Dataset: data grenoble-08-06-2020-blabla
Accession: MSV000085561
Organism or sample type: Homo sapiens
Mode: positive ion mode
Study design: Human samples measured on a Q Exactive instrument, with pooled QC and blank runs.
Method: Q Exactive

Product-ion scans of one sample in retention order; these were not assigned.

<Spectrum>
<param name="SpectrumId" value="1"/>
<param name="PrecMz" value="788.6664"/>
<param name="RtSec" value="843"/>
<mz>60.082 71.074 86.097 87.100 98.985 104.107 125.000 184.073 185.077 186.078</mz>
<int>8 4 39 4 3 2 25 100 10 4</int>
</Spectrum>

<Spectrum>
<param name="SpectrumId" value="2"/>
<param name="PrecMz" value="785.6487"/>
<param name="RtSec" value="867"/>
<mz>60.082 71.074 86.097 87.100 98.985 104.107 125.000 184.073 185.077</mz>
<int>8 4 37 4 3 3 25 100 10</int>
</Spectrum>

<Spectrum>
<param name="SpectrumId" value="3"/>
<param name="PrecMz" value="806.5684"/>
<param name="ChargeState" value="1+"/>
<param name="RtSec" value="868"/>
<mz>60.082 71.074 86.097 98.985 104.107 125.000 146.982 184.073 806.567</mz>
<int>10 5 47 4 3 26 4 100 72</int>
</Spectrum>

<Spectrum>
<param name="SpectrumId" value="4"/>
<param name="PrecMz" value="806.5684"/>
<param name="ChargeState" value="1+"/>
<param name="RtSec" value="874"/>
<mz>60.082 71.074 86.097 98.985 104.107 125.000 146.982 184.073 806.567</mz>
<int>9 5 44 3 2 25 5 100 81</int>
</Spectrum>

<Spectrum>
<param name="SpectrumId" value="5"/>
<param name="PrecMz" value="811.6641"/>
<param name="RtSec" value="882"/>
<mz>60.082 71.074 86.097 87.100 98.985 104.107 125.000 184.073 185.077</mz>
<int>9 4 40 4 3 3 25 100 9</int>
</Spectrum>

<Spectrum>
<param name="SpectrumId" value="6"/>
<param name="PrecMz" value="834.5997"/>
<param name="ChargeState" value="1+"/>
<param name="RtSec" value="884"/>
<mz>60.082 71.074 86.097 98.985 104.107 125.000 146.982 184.073 834.599</mz>
<int>9 5 45 3 3 27 2 100 76</int>
</Spectrum>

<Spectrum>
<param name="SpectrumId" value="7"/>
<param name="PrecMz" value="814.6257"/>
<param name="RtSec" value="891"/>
<mz>60.082 71.074 86.097 87.100 98.985 104.107 125.000 184.073 185.077 186.078</mz>
<int>9 4 41 6 4 3 29 100 13 3</int>
</Spectrum>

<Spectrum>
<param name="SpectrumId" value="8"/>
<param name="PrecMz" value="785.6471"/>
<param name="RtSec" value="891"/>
<mz>60.082 71.074 86.097 87.100 98.985 104.107 125.000 184.073 185.077</mz>
<int>10 4 43 5 3 3 29 100 11</int>
</Spectrum>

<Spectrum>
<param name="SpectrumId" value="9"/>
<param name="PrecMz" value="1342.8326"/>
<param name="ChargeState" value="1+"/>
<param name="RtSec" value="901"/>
<mz>60.082 71.074 86.097 98.985 104.108 125.000 184.073 185.077 758.569 759.573 760.582 1342.835</mz>
<int>7 4 35 3 2 22 100 3 40 5 14 3</int>
</Spectrum>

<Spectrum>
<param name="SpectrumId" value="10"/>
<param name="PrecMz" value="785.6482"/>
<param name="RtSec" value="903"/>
<mz>60.082 71.074 86.097 87.100 98.985 104.107 125.000 184.073 185.077</mz>
<int>9 4 41 5 3 3 27 100 12</int>
</Spectrum>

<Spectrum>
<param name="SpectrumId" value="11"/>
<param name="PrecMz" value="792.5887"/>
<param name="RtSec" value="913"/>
<mz>57.071 60.082 71.074 86.097 98.985 104.107 125.000 146.982 184.073 792.587</mz>
<int>2 9 5 42 3 3 25 3 100 61</int>
</Spectrum>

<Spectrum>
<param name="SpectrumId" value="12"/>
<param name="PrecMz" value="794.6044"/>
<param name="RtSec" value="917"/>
<mz>60.082 71.074 86.097 98.985 104.107 125.000 146.982 184.073 780.551 794.604</mz>
<int>9 6 46 3 4 26 7 100 3 57</int>
</Spectrum>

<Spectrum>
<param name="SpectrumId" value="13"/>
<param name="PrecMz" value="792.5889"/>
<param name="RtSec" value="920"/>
<mz>57.071 60.082 67.055 71.074 71.086 86.097 95.086 98.985 104.107 125.000 146.982 184.073 780.549 781.551 792.587</mz>
<int>4 8 3 6 3 46 3 3 3 23 11 100 7 2 76</int>
</Spectrum>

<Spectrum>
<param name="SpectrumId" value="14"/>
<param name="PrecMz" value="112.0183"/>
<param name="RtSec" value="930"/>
<mz>83.086 88.005 89.002 96.904 97.010 98.008 100.012 101.012 107.013 112.018</mz>
<int>6 18 100 4 11 64 15 8 6 15</int>
</Spectrum>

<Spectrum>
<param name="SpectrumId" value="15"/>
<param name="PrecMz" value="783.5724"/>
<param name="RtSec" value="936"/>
<mz>60.082 71.074 86.097 87.100 98.985 104.107 125.000 184.073 185.077 783.568</mz>
<int>9 4 41 4 3 2 25 100 11 65</int>
</Spectrum>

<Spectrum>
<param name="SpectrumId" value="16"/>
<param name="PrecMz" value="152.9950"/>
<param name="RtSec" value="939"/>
<mz>70.942 70.959 79.997 88.005 88.969 89.002 97.010 98.008 100.015 101.012 107.013 109.020 111.021 111.969 111.985 112.018 115.964 117.960 118.968 129.979 135.970 140.975</mz>
<int>15 17 9 24 4 100 16 72 26 13 5 6 12 20 7 74 6 20 5 10 16 8</int>
</Spectrum>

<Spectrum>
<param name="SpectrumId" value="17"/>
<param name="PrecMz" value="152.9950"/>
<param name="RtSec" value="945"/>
<mz>70.943 70.959 79.997 83.050 88.005 88.953 88.969 89.003 97.010 98.008 100.015 101.012 111.021 111.969 111.985 112.018 117.960 129.979 129.995 135.970 140.976 152.995</mz>
<int>50 49 10 13 24 11 18 100 18 79 24 11 11 59 26 61 19 35 11 13 9 8</int>
</Spectrum>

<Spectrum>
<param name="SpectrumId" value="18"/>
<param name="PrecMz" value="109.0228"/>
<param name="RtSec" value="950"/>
<mz>67.055 70.943 74.998 77.002 77.999 86.007 87.005 95.012 96.010 98.014 109.023</mz>
<int>3 2 5 9 2 100 44 12 6 5 3</int>
</Spectrum>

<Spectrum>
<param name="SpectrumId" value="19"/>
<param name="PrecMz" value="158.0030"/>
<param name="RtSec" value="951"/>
<mz>55.935 56.050 72.938 78.998 86.097 88.969 90.948 97.008 106.992 112.112 120.024 125.003 125.961 128.951 130.008 135.945 146.961 148.018 153.956 158.003</mz>
<int>16 2 4 15 3 2 2 40 28 9 3 100 2 9 4 5 8 9 5 3</int>
</Spectrum>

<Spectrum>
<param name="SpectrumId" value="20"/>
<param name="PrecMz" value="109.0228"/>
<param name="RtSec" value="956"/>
<mz>67.055 74.998 77.002 78.000 81.070 86.007 87.005 95.012 96.010 98.014</mz>
<int>6 4 7 3 2 100 45 13 6 6</int>
</Spectrum>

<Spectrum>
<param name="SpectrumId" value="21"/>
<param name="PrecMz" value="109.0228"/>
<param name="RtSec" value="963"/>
<mz>67.055 74.998 77.002 77.999 81.071 86.007 87.005 95.012 96.010 98.014</mz>
<int>6 2 10 4 2 100 47 15 7 2</int>
</Spectrum>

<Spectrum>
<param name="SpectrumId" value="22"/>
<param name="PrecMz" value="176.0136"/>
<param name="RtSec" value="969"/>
<mz>55.935 72.938 78.998 88.969 90.948 97.008 102.055 106.992 125.003 125.961 128.951 130.008 130.065 135.946 138.034 146.961 148.019 153.956 158.003 158.961 166.029 176.013</mz>
<int>14 3 8 4 4 31 3 28 100 4 16 3 4 7 3 19 10 7 19 4 6 20</int>
</Spectrum>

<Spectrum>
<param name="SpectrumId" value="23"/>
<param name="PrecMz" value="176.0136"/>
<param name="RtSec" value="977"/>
<mz>55.935 72.938 78.998 88.969 90.948 97.008 102.055 106.992 107.951 125.003 125.961 128.951 130.050 130.065 135.945 146.961 148.019 153.956 158.003 158.961 166.029 176.013</mz>
<int>12 4 8 4 4 32 2 31 2 100 4 17 2 3 7 18 6 9 21 2 5 20</int>
</Spectrum>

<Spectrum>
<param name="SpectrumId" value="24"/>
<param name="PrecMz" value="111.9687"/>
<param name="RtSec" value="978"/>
<mz>59.931 70.943 70.958 79.997 84.081 88.005 88.953 89.003 97.010 98.008 107.013</mz>
<int>2 18 3 3 2 11 8 100 12 81 7</int>
</Spectrum>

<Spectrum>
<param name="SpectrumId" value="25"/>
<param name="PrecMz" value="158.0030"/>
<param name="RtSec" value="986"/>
<mz>55.935 70.943 72.938 78.998 88.969 90.948 97.008 106.992 111.969 112.112 125.003 125.961 128.951 129.979 135.945 146.961 148.018 153.956</mz>
<int>18 3 4 12 3 3 39 29 4 2 100 4 10 2 5 12 2 6</int>
</Spectrum>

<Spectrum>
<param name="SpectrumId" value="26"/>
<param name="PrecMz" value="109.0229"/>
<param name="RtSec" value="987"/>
<mz>67.055 70.943 77.002 77.999 81.071 86.007 87.005 95.012 96.010</mz>
<int>9 2 8 4 4 100 62 12 8</int>
</Spectrum>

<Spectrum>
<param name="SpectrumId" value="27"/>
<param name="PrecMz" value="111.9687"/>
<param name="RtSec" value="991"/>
<mz>70.943 70.958 77.014 79.997 84.081 88.005 88.953 89.003 97.010 98.008 107.013 111.969</mz>
<int>26 3 3 3 2 13 10 100 11 88 6 4</int>
</Spectrum>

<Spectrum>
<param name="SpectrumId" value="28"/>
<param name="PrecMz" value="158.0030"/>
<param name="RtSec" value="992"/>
<mz>55.935 70.943 72.938 78.998 88.969 90.948 97.008 106.992 111.969 125.003 125.961 128.951 129.979 135.945 146.961 153.956</mz>
<int>18 3 5 13 3 3 37 29 5 100 3 12 3 6 11 7</int>
</Spectrum>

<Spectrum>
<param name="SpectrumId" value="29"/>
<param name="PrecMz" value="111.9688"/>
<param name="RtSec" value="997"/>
<mz>59.931 70.943 77.013 79.997 84.081 88.005 88.953 89.003 97.010 98.008 106.963 107.013 111.969</mz>
<int>2 27 3 3 4 12 12 100 12 88 3 8 3</int>
</Spectrum>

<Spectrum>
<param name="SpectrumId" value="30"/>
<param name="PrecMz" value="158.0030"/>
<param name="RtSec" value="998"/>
<mz>55.935 70.943 72.938 78.998 88.969 90.948 97.008 106.992 107.951 111.969 125.003 125.961 128.951 129.979 135.945 146.961 153.956</mz>
<int>16 4 5 13 2 3 40 28 2 6 100 3 9 3 5 11 6</int>
</Spectrum>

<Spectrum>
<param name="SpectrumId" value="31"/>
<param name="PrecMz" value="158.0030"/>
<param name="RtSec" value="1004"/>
<mz>55.935 70.942 72.938 78.998 88.969 90.948 97.008 106.992 107.951 111.969 125.003 125.961 128.951 129.979 135.945 146.961 153.956</mz>
<int>18 3 6 12 3 4 40 28 2 6 100 4 11 3 6 12 7</int>
</Spectrum>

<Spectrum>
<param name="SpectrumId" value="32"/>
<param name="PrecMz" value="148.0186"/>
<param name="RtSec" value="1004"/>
<mz>68.930 92.050 97.008 101.137 120.024 120.045 125.002 130.086 138.035 148.019</mz>
<int>33 27 67 24 38 28 21 34 61 100</int>
</Spectrum>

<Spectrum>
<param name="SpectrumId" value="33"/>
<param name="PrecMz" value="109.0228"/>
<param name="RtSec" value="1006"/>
<mz>55.055 67.055 70.942 74.998 77.002 77.999 81.034 81.071 86.007 87.005 95.012 96.010</mz>
<int>2 21 3 2 6 3 4 10 100 48 17 5</int>
</Spectrum>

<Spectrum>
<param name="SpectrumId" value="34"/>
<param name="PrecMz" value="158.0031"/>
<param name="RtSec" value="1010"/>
<mz>55.935 70.942 72.938 78.998 88.969 90.948 97.008 106.992 111.969 125.003 125.961 128.951 129.979 135.945 146.961 153.956</mz>
<int>17 4 5 15 2 3 43 29 5 100 3 9 4 6 10 6</int>
</Spectrum>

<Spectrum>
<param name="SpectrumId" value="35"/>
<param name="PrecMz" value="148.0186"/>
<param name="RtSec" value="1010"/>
<mz>97.008 105.070 120.082 125.003 130.030 138.035 148.019</mz>
<int>53 35 27 24 31 46 100</int>
</Spectrum>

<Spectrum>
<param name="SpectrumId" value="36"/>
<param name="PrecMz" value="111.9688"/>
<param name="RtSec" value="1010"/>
<mz>56.050 56.966 68.050 70.066 70.943 77.013 84.045 84.081 88.005 88.953 89.003 97.010 98.008 106.963 107.013 111.969</mz>
<int>2 2 2 2 28 3 2 4 11 11 100 13 86 3 8 2</int>
</Spectrum>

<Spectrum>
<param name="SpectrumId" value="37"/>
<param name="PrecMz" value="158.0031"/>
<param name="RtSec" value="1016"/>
<mz>55.935 70.943 72.938 78.998 88.969 90.948 97.008 106.992 107.951 111.969 125.003 125.961 128.951 129.979 135.945 146.961 153.956</mz>
<int>16 3 5 11 2 3 38 28 2 6 100 3 8 3 5 10 6</int>
</Spectrum>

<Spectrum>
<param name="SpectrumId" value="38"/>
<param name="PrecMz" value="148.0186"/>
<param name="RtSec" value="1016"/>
<mz>69.004 87.005 92.050 97.008 105.070 120.024 126.005 130.008 135.967 138.034 148.019</mz>
<int>31 25 46 80 28 31 26 39 23 55 100</int>
</Spectrum>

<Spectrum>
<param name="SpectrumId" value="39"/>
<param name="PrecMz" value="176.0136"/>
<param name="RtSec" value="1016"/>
<mz>55.935 72.938 78.998 88.969 90.948 97.008 102.055 106.992 107.951 125.003 125.961 128.951 130.065 135.945 146.961 148.018 153.956 158.003 158.962 176.013</mz>
<int>15 4 7 5 4 31 2 30 3 100 6 18 3 9 23 4 10 19 3 18</int>
</Spectrum>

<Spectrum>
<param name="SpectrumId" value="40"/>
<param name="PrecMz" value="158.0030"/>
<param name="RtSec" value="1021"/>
<mz>55.935 70.943 72.938 78.998 88.969 90.948 97.008 106.992 111.969 125.003 125.961 128.951 129.979 135.945 146.961 153.956 158.003</mz>
<int>17 3 4 13 3 3 38 28 5 100 4 10 3 5 12 6 2</int>
</Spectrum>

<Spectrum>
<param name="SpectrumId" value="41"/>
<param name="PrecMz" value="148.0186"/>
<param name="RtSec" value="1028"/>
<mz>61.071 69.013 92.050 97.008 120.024 120.045 120.056 120.080 130.029 138.034 148.019</mz>
<int>30 24 42 69 29 37 21 23 40 28 100</int>
</Spectrum>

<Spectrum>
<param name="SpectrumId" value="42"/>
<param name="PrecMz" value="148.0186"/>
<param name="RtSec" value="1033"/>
<mz>56.940 71.999 92.050 97.008 101.907 105.070 120.024 130.008 130.029 138.034 148.018</mz>
<int>42 40 41 85 34 54 43 49 50 62 100</int>
</Spectrum>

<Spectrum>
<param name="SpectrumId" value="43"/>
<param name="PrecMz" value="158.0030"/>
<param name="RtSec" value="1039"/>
<mz>55.935 70.943 72.938 78.998 88.969 90.948 97.008 106.992 111.969 125.003 125.961 128.951 129.979 135.945 146.961 153.956</mz>
<int>15 4 5 14 2 2 43 27 6 100 3 7 3 5 8 5</int>
</Spectrum>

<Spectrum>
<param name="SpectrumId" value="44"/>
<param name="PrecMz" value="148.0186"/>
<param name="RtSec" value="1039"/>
<mz>92.050 97.008 120.045 130.008 130.029 138.034 148.019</mz>
<int>40 100 45 47 43 40 64</int>
</Spectrum>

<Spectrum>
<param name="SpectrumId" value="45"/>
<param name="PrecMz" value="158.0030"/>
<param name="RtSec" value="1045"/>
<mz>55.935 70.943 72.938 78.998 88.969 90.948 97.008 106.992 111.969 125.003 125.961 128.951 129.979 135.945 146.961 153.956</mz>
<int>16 3 4 12 3 3 41 28 6 100 3 9 3 5 10 6</int>
</Spectrum>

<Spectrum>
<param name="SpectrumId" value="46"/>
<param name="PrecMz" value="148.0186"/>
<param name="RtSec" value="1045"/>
<mz>66.100 69.005 75.939 92.050 97.008 120.024 120.045 130.029 138.034 144.938</mz>
<int>26 51 32 41 100 49 38 39 57 31</int>
</Spectrum>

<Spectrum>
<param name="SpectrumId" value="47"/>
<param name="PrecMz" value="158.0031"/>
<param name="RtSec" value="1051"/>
<mz>55.935 70.943 72.938 78.998 88.953 88.969 90.948 97.008 106.992 111.969 125.003 125.961 128.951 129.979 135.945 146.961 153.956</mz>
<int>15 3 4 11 2 3 3 43 28 6 100 3 9 4 5 10 5</int>
</Spectrum>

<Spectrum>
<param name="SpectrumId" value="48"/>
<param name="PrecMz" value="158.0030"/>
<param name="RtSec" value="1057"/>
<mz>55.935 70.943 72.938 78.998 88.969 90.948 97.008 106.992 111.969 125.003 125.961 128.951 129.979 135.945 146.961 153.956</mz>
<int>15 2 4 12 2 3 38 26 5 100 3 8 3 5 10 5</int>
</Spectrum>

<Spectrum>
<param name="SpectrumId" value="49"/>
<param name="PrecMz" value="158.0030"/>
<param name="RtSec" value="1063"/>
<mz>55.935 70.943 72.938 78.998 88.969 90.948 97.008 106.992 111.969 125.003 125.961 128.951 129.979 135.945 146.961 153.956</mz>
<int>13 3 3 13 2 3 41 28 4 100 3 8 3 5 9 5</int>
</Spectrum>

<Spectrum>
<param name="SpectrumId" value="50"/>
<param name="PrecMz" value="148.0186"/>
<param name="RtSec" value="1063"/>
<mz>97.008 110.004 120.044 138.034 148.019</mz>
<int>91 31 58 63 100</int>
</Spectrum>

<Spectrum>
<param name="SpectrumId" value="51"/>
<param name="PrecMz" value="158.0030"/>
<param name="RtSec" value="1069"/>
<mz>55.935 70.943 72.938 78.998 88.969 90.948 97.008 106.992 111.969 125.003 125.961 128.951 129.979 135.945 146.961 153.956 158.003</mz>
<int>13 3 4 12 2 3 44 28 4 100 3 7 2 4 9 5 2</int>
</Spectrum>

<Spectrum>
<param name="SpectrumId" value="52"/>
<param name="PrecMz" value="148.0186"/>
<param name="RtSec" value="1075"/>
<mz>58.012 61.987 69.007 73.085 92.050 97.008 120.045 121.027 130.029 130.086 138.034</mz>
<int>29 42 39 33 43 100 39 30 54 54 64</int>
</Spectrum>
